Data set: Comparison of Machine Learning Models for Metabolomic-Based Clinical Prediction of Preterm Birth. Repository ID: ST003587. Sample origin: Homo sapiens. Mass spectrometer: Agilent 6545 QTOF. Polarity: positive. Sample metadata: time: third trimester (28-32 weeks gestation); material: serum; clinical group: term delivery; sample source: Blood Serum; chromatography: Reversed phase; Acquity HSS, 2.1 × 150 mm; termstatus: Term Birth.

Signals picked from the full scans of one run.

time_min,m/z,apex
3.01,231.083,1.5e4
3.02,187.094,8.2e4
3.02,185.042,3.4e4
3.04,232.154,9.1e3
3.05,239.139,1.5e4
3.05,226.105,8.6e3
3.07,171.099,9.3e3
3.07,268.115,8.8e3
3.08,181.072,8.5e4
3.08,185.078,9.8e3
3.09,431.225,2.1e4
3.10,166.084,1.3e4
3.10,301.125,1.2e4
3.12,197.078,1.5e4
3.12,231.170,5.3e4
3.12,172.133,9.8e3
3.13,243.084,2.0e4
3.13,157.084,2.3e5
3.17,300.134,1.7e6
3.17,212.118,1.0e4
3.18,227.138,7.8e3
3.18,195.111,3.3e5
3.18,156.102,8.7e3
3.20,302.195,1.1e4
3.21,207.110,9.4e3
3.24,215.089,4.8e4
3.24,239.139,1.5e4
3.26,187.094,3.9e5
3.27,169.083,1.1e4
3.29,229.068,1.4e4
3.32,213.073,1.1e4
3.32,199.094,1.2e4
3.32,181.083,1.1e4
3.33,305.146,1.9e4
3.33,268.117,1.6e4
3.33,195.074,9.4e3
3.35,185.078,4.1e4
3.36,207.061,1.4e4
3.36,127.075,8.0e3
3.36,367.148,7.7e3
3.36,229.104,7.6e3
3.37,241.104,2.0e4
3.38,224.089,7.1e4
3.38,215.089,5.5e4
3.38,197.078,3.6e4
3.39,223.107,1.2e4
3.39,227.088,7.8e3
3.40,330.144,3.3e4
3.40,303.140,1.3e4
3.41,261.131,7.9e5
3.41,239.149,2.3e4
3.42,135.101,9.3e3
3.43,157.084,7.5e5
3.44,183.062,1.6e4
3.44,263.136,1.9e4
3.44,181.072,1.8e4
3.46,205.098,1.0e6
3.46,118.065,4.5e4
3.46,159.092,2.8e4
3.46,132.080,2.1e4
3.47,188.071,1.0e6
3.47,146.060,4.4e4
3.47,144.081,4.4e4
3.47,275.109,3.0e4
3.47,227.081,1.9e4
3.47,170.060,1.5e4
3.47,409.186,8.4e3
3.47,434.225,6.8e4
3.49,416.215,8.2e4
3.49,200.089,9.1e3
3.50,305.156,5.4e4
3.50,219.110,9.2e3
3.51,183.099,1.8e4
3.53,231.120,9.0e4
3.53,236.128,1.5e4
3.53,193.083,9.8e3
3.53,217.098,9.8e3
3.54,241.104,2.2e4
3.54,144.175,8.3e3
3.57,175.034,6.3e4
3.57,305.096,1.1e4
3.58,169.017,1.3e4
3.58,327.078,8.3e3
3.58,241.154,8.9e4
3.58,251.175,3.0e4
3.58,103.089,2.7e4
3.58,121.089,2.6e4
3.58,227.089,1.5e4
3.58,151.032,8.9e3
3.59,209.128,2.1e4
3.59,542.293,9.3e3
3.60,182.079,9.8e3
3.61,201.110,1.1e5
3.61,181.084,2.4e4
3.61,199.057,2.3e4
3.61,221.078,9.6e3
3.62,199.094,1.0e4
3.63,183.062,2.9e4
3.65,215.089,4.6e4
3.67,114.092,1.1e6
3.67,136.074,2.9e5
3.67,379.193,5.8e4
3.67,227.175,2.2e4
3.67,249.157,1.3e4
3.67,97.036,1.2e4
3.67,198.044,9.5e3
3.68,102.091,7.6e3
3.69,300.134,3.3e5
3.70,277.152,7.0e4
3.71,305.157,2.8e5
3.72,259.114,1.8e4
3.73,231.120,1.7e5
3.73,141.091,5.4e4
3.73,101.530,1.3e4
3.73,123.080,1.0e4
3.73,95.085,9.8e3
3.74,227.089,2.8e4
3.75,193.094,7.7e3
3.76,374.204,2.5e4
3.77,330.144,1.2e5
3.77,245.099,1.1e4
3.77,261.120,4.1e4
3.78,319.135,2.7e4
3.79,225.109,3.7e4
3.79,195.099,1.1e4
3.81,453.244,1.1e4
3.81,205.083,1.5e4
3.82,130.159,5.3e4
3.82,259.114,1.0e4
3.82,197.078,7.6e3
3.82,229.104,7.9e3
3.84,179.068,3.7e4
3.85,211.094,2.9e4
3.85,209.078,1.4e4
3.85,247.144,1.4e4
3.85,269.126,7.6e3
3.85,527.283,3.9e4
3.85,275.146,3.0e4
3.87,299.145,1.4e4
3.88,195.099,9.7e3
3.90,235.113,2.2e4
3.90,212.128,1.9e4
3.90,193.046,7.7e3
3.92,201.110,1.5e5
3.92,316.211,3.4e4
3.92,246.169,1.5e4
3.92,171.112,1.1e4
3.94,234.110,2.8e5
3.95,239.125,9.5e3
3.95,122.060,2.1e5
3.95,349.183,2.0e5
3.95,344.226,1.3e4
3.95,182.115,1.2e4
3.95,101.020,1.1e4
3.95,105.033,8.5e3
3.96,277.152,1.5e4
3.97,270.124,2.1e4
3.97,202.048,1.9e4
3.97,263.073,1.1e4
3.98,223.094,8.8e4
3.98,261.121,4.2e4
3.98,217.097,1.5e4
4.00,195.088,4.0e5
4.00,284.139,4.4e4
4.00,154.049,7.7e3
4.01,180.099,1.7e4
4.02,363.161,2.0e4
4.03,245.136,7.0e4
4.03,156.081,3.8e4
4.04,275.145,2.3e4
4.04,197.078,1.8e4
4.05,656.361,1.0e4
4.05,330.144,5.7e4
4.05,272.185,1.2e4
4.05,259.114,1.2e4
4.06,196.094,1.2e5
4.06,167.068,3.9e4
4.06,174.112,1.5e4
4.06,299.146,5.3e4
4.06,638.351,4.1e4
4.07,485.272,3.9e4
4.08,182.078,1.8e4
4.08,433.203,8.7e3
4.08,170.165,4.1e4
4.09,388.220,8.7e4
4.10,213.110,1.8e5
4.10,209.078,1.1e4
4.11,319.171,1.2e4
4.12,171.099,3.4e4
4.12,289.124,1.0e4
4.14,193.084,2.4e4
4.15,393.209,1.4e5
4.16,245.186,1.2e4
4.17,388.220,2.0e5
4.17,265.119,1.1e4
4.17,366.237,1.0e4
4.18,287.099,1.6e4
4.18,207.110,9.0e3
4.19,539.269,1.3e4
4.21,137.071,9.1e3
4.22,215.126,8.1e5
4.22,116.049,9.0e3
4.22,314.149,1.2e4
4.22,407.187,1.1e4
4.23,749.420,3.3e4
4.23,596.340,2.3e4
4.23,239.125,2.2e4
4.23,603.790,6.0e4
4.23,269.135,1.0e4
4.23,284.139,8.2e3
4.24,510.758,2.1e4
4.25,277.095,1.8e4
4.25,767.430,1.5e4
4.26,675.817,3.5e4
4.27,203.139,5.2e4
4.27,632.301,1.9e4
4.27,477.229,1.0e4
4.27,229.104,9.2e3
4.28,223.144,1.1e4
4.29,289.161,3.4e4
4.29,245.135,2.2e4
4.30,191.067,1.7e4
4.31,237.109,2.9e4
4.32,596.340,2.7e4
4.32,860.488,1.9e4
4.32,437.235,9.1e4
4.32,432.279,9.7e3
4.33,878.498,9.4e3
4.34,733.331,9.3e4
4.34,156.081,2.8e4
4.34,744.321,1.5e4
4.34,501.871,1.2e4
4.34,489.222,9.8e3
4.35,251.125,5.4e4
4.36,154.086,9.4e3
4.38,213.110,8.6e3
4.40,293.083,1.6e4
4.40,499.288,9.8e4
4.40,235.070,8.3e3
4.42,521.255,1.2e4
4.43,402.235,9.1e3
4.43,971.556,8.7e3
4.45,707.409,1.4e4
4.46,193.083,9.7e3
4.47,212.119,1.3e6
4.47,481.261,6.1e4
4.49,245.136,2.8e5
4.49,240.180,1.0e4
4.50,333.187,2.1e4
4.50,197.078,1.9e4
4.50,174.127,1.2e4
4.51,266.128,1.8e4
4.53,818.477,8.9e3
4.54,259.151,5.7e4
4.54,279.170,2.8e4
4.54,199.094,2.5e4
4.54,229.105,2.0e4
4.55,565.281,1.2e4
4.56,210.110,1.9e4
4.56,235.094,1.7e4
4.58,610.357,1.3e5
4.59,239.125,1.1e4
4.60,525.287,4.0e4
4.63,128.107,2.0e4
4.63,174.091,1.7e4
4.63,117.549,1.3e4
4.63,150.089,1.1e4
4.63,239.070,8.8e3
4.63,177.100,2.2e6
4.63,155.118,2.8e5
4.63,331.210,1.2e5
4.63,58.065,8.9e3
4.64,249.109,1.6e4
4.65,284.139,7.8e4
4.68,609.308,9.5e3
4.69,377.213,1.3e4
4.70,721.425,5.6e4
4.71,283.151,8.8e3
4.71,269.099,2.1e4
4.71,143.118,1.2e4
4.71,267.120,1.1e4
4.71,251.127,8.7e3
4.72,313.154,2.8e5
4.72,120.080,9.9e3
4.72,569.313,2.3e4
4.75,303.177,2.4e4
4.76,832.493,3.2e4
4.79,241.104,2.5e4
4.81,139.075,2.5e4
4.84,181.084,1.5e4
4.84,249.109,9.6e3
4.84,613.339,9.4e3
4.86,194.115,4.0e4
4.86,273.130,1.6e4
4.86,225.073,1.0e5
4.87,116.107,5.1e4
4.87,271.060,1.1e4
4.88,943.561,1.7e4
4.90,253.104,1.1e4
4.90,153.055,1.6e4
4.91,239.125,2.6e4
4.93,347.203,2.3e4
4.93,243.120,1.3e4
4.96,191.067,1.5e4
4.97,205.084,2.0e4
5.00,179.063,7.8e3
5.01,271.114,1.2e4
5.05,193.084,4.7e4
5.05,205.083,2.1e4
5.05,235.094,8.2e3
5.08,271.151,4.6e4
5.08,391.229,1.7e4
5.11,128.107,2.0e5
5.11,251.184,1.1e4
5.11,273.167,6.4e5
5.11,335.137,8.5e3
5.12,189.088,7.8e3
5.16,241.104,1.4e4
5.21,142.123,1.7e5
5.21,306.159,1.9e4
5.21,271.060,1.1e4
5.22,435.255,1.1e4
5.23,271.115,6.6e4
5.23,207.099,2.6e4
5.23,251.125,1.4e4
5.24,239.089,1.8e5
5.24,217.106,7.9e3
5.25,229.141,5.1e5
5.26,240.149,4.9e4
5.26,324.170,7.1e4
5.27,698.785,1.4e4
5.27,717.758,1.3e4
5.27,720.766,1.1e4
5.27,709.776,1.6e4
5.28,218.165,1.6e4
5.28,317.192,1.6e4
5.29,297.130,3.1e4
5.32,261.109,1.2e4
5.35,207.099,2.1e4
5.35,267.156,1.0e4
5.37,325.125,2.7e4
5.37,227.125,9.8e3
5.38,361.218,1.4e4
5.38,218.212,1.7e5
5.39,240.193,1.1e4
5.41,285.131,1.9e5
5.42,111.080,1.4e4
5.45,185.115,3.4e5
5.47,324.170,1.4e5
5.48,193.084,4.7e4
5.49,405.245,1.6e4
5.51,313.161,2.8e4
5.54,255.120,4.3e4
5.56,154.122,2.4e4
5.56,271.151,8.3e3
5.59,257.136,2.8e5
5.59,269.135,3.2e4
5.59,241.068,1.6e4
5.61,449.271,1.4e4
5.61,209.201,1.1e4
5.62,249.109,1.2e4
5.65,195.099,8.2e4
5.65,167.118,9.0e3
5.67,251.138,2.4e4
5.69,128.107,2.3e4
5.70,220.131,5.7e4
5.70,198.149,1.1e4
5.71,493.297,1.1e4
5.72,179.104,9.0e3
5.72,229.141,2.9e5
5.74,333.143,1.9e4
5.77,285.167,6.6e4
5.77,224.125,7.8e3
5.77,255.120,3.5e4
5.78,205.060,9.8e4
5.78,183.078,1.5e4
5.79,331.209,1.9e5
5.82,228.120,1.4e4
5.82,200.128,1.1e4
5.82,249.109,8.2e3
5.83,207.098,8.9e3
5.85,275.079,2.4e4
5.85,135.554,1.3e4
5.85,210.102,7.8e4
5.85,305.161,3.7e4
5.85,213.110,3.1e4
5.85,173.117,1.4e4
5.85,465.199,1.3e4
5.85,205.082,7.9e3
5.86,131.001,1.2e4
5.87,239.088,9.2e3
5.88,329.192,8.0e3
5.88,241.104,8.7e3
5.89,239.125,9.2e3
5.91,130.123,1.8e5
5.92,171.149,2.4e5
5.92,193.131,1.4e5
5.92,156.138,1.4e4
5.95,199.130,2.4e4
5.95,273.166,1.4e4
